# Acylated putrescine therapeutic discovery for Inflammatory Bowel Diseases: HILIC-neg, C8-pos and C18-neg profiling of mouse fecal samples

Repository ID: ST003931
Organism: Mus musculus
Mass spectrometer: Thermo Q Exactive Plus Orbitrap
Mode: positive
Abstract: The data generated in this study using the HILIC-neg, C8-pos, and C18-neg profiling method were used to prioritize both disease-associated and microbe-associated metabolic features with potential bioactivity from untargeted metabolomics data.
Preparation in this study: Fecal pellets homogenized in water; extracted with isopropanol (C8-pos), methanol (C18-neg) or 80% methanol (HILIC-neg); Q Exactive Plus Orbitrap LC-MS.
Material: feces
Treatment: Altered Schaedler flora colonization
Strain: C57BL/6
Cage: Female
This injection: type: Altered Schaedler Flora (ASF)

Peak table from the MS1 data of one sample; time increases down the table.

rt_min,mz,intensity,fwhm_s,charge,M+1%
8.10,779.242,5.2e5,8,3,161
8.10,668.619,9.2e5,4,1,46
8.10,444.420,8.0e5,5,1,35
8.10,409.383,7.4e5,5,1,37
8.10,780.245,2.8e5,7,-,-
8.10,1042.772,2.6e5,8,2,117
8.11,427.394,7.7e5,5,1,34
8.11,647.727,4.4e5,7,2,48
8.11,588.940,4.2e5,9,2,115
8.11,638.609,3.4e5,5,1,43
8.11,658.484,2.9e5,7,2,105
8.11,676.492,2.6e5,4,-,-
8.11,799.533,2.1e5,3,-,-
8.11,963.602,9.8e5,3,1,54
8.11,958.647,8.3e5,3,1,54
8.11,589.191,5.9e5,8,2,43
8.11,658.734,3.9e5,7,2,60
8.11,647.978,3.5e5,7,-,-
8.11,718.583,2.8e5,4,-,-
8.11,640.624,1.9e5,3,1,45
8.12,740.565,3.5e5,4,1,49
8.12,412.415,3.3e5,4,1,32
8.12,530.403,3.0e5,9,2,97
8.12,702.532,2.3e5,7,-,-
8.12,647.477,4.0e5,5,1,24
8.12,857.960,2.9e5,6,-,-
8.12,524.504,2.7e5,3,1,37
8.13,702.196,5.5e5,8,-,-
8.13,577.933,4.5e5,7,-,-
8.13,479.408,4.4e5,3,1,31
8.13,530.654,3.3e5,8,2,35
8.13,457.426,1.8e5,3,-,-
8.13,578.184,5.4e5,8,-,-
8.13,474.452,3.0e5,3,1,37
8.13,554.513,3.0e5,4,1,39
8.14,764.566,7.5e5,8,3,126
8.14,636.721,4.7e5,8,2,48
8.14,455.410,2.7e5,4,-,-
8.14,842.615,2.6e5,7,3,144
8.14,695.257,2.2e5,5,-,-
8.14,578.435,3.9e5,7,-,-
8.15,750.225,9.5e5,9,3,84
8.15,560.504,6.7e5,3,1,45
8.15,636.971,4.5e5,8,-,-
8.15,625.463,4.3e5,7,-,-
8.15,536.504,4.0e5,4,-,-
8.15,576.461,3.4e5,3,1,34
8.15,540.535,3.3e5,3,1,41
8.15,537.488,2.9e5,4,1,37
8.15,432.420,2.2e5,4,-,-
8.15,726.529,1.9e5,3,-,-
8.15,666.498,1.8e5,3,-,-
8.15,582.486,2.0e5,4,-,-
8.16,415.393,9.0e5,3,1,28
8.16,835.533,5.1e5,4,1,55
8.16,827.939,3.3e5,7,3,124
8.16,857.515,2.9e5,3,1,42
8.16,684.250,2.5e5,7,2,53
8.16,735.884,7.0e5,10,-,-
8.16,566.926,4.6e5,6,2,73
8.16,555.920,3.8e5,8,-,-
8.16,578.685,2.3e5,6,-,-
8.17,749.891,7.3e5,9,-,-
8.17,567.177,4.9e5,8,2,36
8.17,614.958,4.5e5,9,-,-
8.17,625.965,4.1e5,8,-,-
8.18,813.598,5.2e5,8,-,-
8.18,736.218,3.6e5,8,-,-
8.18,556.422,3.3e5,8,-,-
8.18,684.501,2.2e5,7,-,-
8.18,614.707,5.6e5,8,-,-
8.18,625.714,5.5e5,7,2,55
8.18,614.457,4.4e5,8,-,-
8.18,655.526,4.3e5,5,1,40
8.19,762.609,3.6e5,3,1,48
8.19,718.539,3.2e5,8,1,40
8.19,813.264,3.8e5,8,1,55
8.19,556.171,3.7e5,9,2,39
8.19,673.495,2.6e5,5,-,-
8.20,828.943,2.2e5,6,-,-
8.21,735.215,7.8e5,9,3,116
8.21,603.450,4.6e5,10,-,-
8.21,490.426,2.8e5,7,1,37
8.21,672.993,2.0e5,7,-,-
8.21,721.209,1.1e6,10,-,-
8.21,584.502,5.8e5,3,1,40
8.21,798.589,4.4e5,9,3,132
8.21,562.520,4.0e5,3,1,38
8.21,545.415,3.8e5,9,-,-
8.22,673.244,3.2e5,7,2,44
8.22,604.203,2.1e5,7,-,-
8.22,721.877,2.1e5,9,-,-
8.22,603.701,5.9e5,9,-,-
8.22,662.238,3.9e5,8,-,-
8.22,813.933,3.5e5,9,-,-
8.22,661.987,3.0e5,6,-,-
8.22,615.209,2.7e5,8,-,-
8.23,799.257,4.9e5,8,-,-
8.23,651.733,1.9e5,6,-,-
8.23,608.502,1.8e5,4,1,38
8.23,544.914,4.4e5,8,1,19
8.23,545.666,1.9e5,8,-,-
8.24,725.556,5.5e5,4,1,40
8.24,780.553,4.2e5,7,1,54
8.24,603.952,4.6e5,7,-,-
8.24,593.196,2.4e5,6,-,-
8.25,662.488,3.5e5,6,-,-
8.25,799.592,2.3e5,9,-,-
8.26,783.913,5.7e5,9,1,48
8.26,630.510,5.4e5,4,1,43
8.26,639.974,3.7e5,9,-,-
8.26,770.241,3.7e5,6,-,-
8.26,724.489,3.1e5,6,-,-
8.26,876.972,2.2e5,9,-,-
8.26,582.546,2.1e5,5,1,38
8.26,662.739,1.9e5,7,-,-
8.26,547.400,9.4e5,4,1,38
8.26,635.465,8.6e5,3,1,57
8.26,744.554,6.8e5,4,1,49
8.26,651.231,5.1e5,7,-,-
8.26,545.164,4.9e5,9,-,-
8.26,847.956,2.5e5,6,-,-
8.26,861.963,2.4e5,5,3,111
8.26,1071.793,2.3e5,9,2,122
8.26,760.513,2.2e5,5,1,38
8.27,592.695,5.8e5,9,-,-
8.27,592.444,4.9e5,8,2,89
8.27,847.621,3.8e5,6,-,-
8.27,650.980,3.7e5,7,-,-
8.27,581.939,3.5e5,9,-,-
8.27,604.528,2.0e5,4,1,45
8.27,784.248,6.6e5,10,-,-
8.27,569.382,6.0e5,5,1,41
8.27,769.238,6.0e5,9,-,-
8.27,698.761,2.1e5,7,-,-
8.28,640.225,5.4e5,7,-,-
8.28,707.570,3.6e5,5,1,46
8.28,768.554,2.8e5,4,-,-
8.29,769.907,5.8e5,8,-,-
8.29,640.475,3.8e5,9,-,-
8.29,939.602,7.8e5,4,1,56
8.29,581.688,5.5e5,8,-,-
8.29,934.647,4.0e5,4,1,57
8.29,651.482,3.5e5,8,-,-
8.29,832.611,3.0e5,9,-,-
8.29,512.447,2.5e5,4,1,51
8.29,847.287,2.3e5,7,-,-
8.29,687.504,2.1e5,6,-,-
8.29,640.726,2.2e5,7,-,-
8.30,769.573,7.2e5,9,-,-
8.30,451.412,3.1e5,3,1,25
8.30,536.504,2.0e5,4,1,43
8.30,629.719,2.4e5,8,-,-
8.30,607.392,2.2e5,3,1,45
8.30,582.189,2.0e5,8,-,-
8.31,628.967,4.5e5,7,1,31
8.31,687.755,2.4e5,8,-,-
8.32,754.563,8.1e5,9,3,104
8.32,581.436,7.9e5,7,1,32
8.32,629.218,6.1e5,7,-,-
8.32,570.431,3.5e5,9,2,109
8.32,629.469,5.3e5,7,-,-
8.32,550.417,5.1e5,5,-,-
8.32,570.682,5.1e5,8,2,43
8.32,618.463,4.7e5,8,-,-
8.32,573.407,2.5e5,52,-,-
8.32,549.409,1.8e5,6,-,-
8.33,740.522,4.9e5,3,1,46
8.33,425.399,1.9e5,6,1,30
8.33,617.961,4.4e5,8,1,27
8.33,872.540,2.4e5,5,-,-
8.33,688.005,1.8e5,8,-,-
8.34,559.424,6.1e5,7,2,87
8.34,618.212,5.5e5,8,2,50
8.34,832.946,4.3e5,9,3,76
8.34,817.936,3.9e5,9,3,120
8.34,676.999,2.9e5,7,-,-
8.34,734.561,3.4e5,6,-,-
8.34,676.748,3.2e5,7,-,-
8.34,665.992,2.8e5,7,-,-
8.34,622.613,2.2e5,4,1,50
8.35,740.890,5.1e5,10,-,-
8.35,896.320,1.8e5,6,-,-
8.36,559.675,6.4e5,8,-,-
8.36,803.595,5.9e5,8,3,91
8.36,734.630,1.8e5,5,1,57
8.37,690.507,4.1e5,4,1,61
8.37,568.494,2.1e5,6,1,45
8.37,741.225,1.9e5,7,-,-
8.37,520.509,8.4e5,4,-,-
8.37,607.205,6.1e5,9,2,46
8.37,586.518,3.1e5,4,1,37
8.37,789.589,2.8e5,7,-,-
8.37,560.177,2.5e5,8,-,-
8.37,676.497,2.1e5,5,-,-
8.37,881.644,2.0e5,6,-,-
8.37,564.536,2.0e5,4,1,41
8.37,576.475,2.2e5,3,-,-
8.38,723.519,2.1e5,4,-,-
8.38,606.954,4.1e5,10,2,116
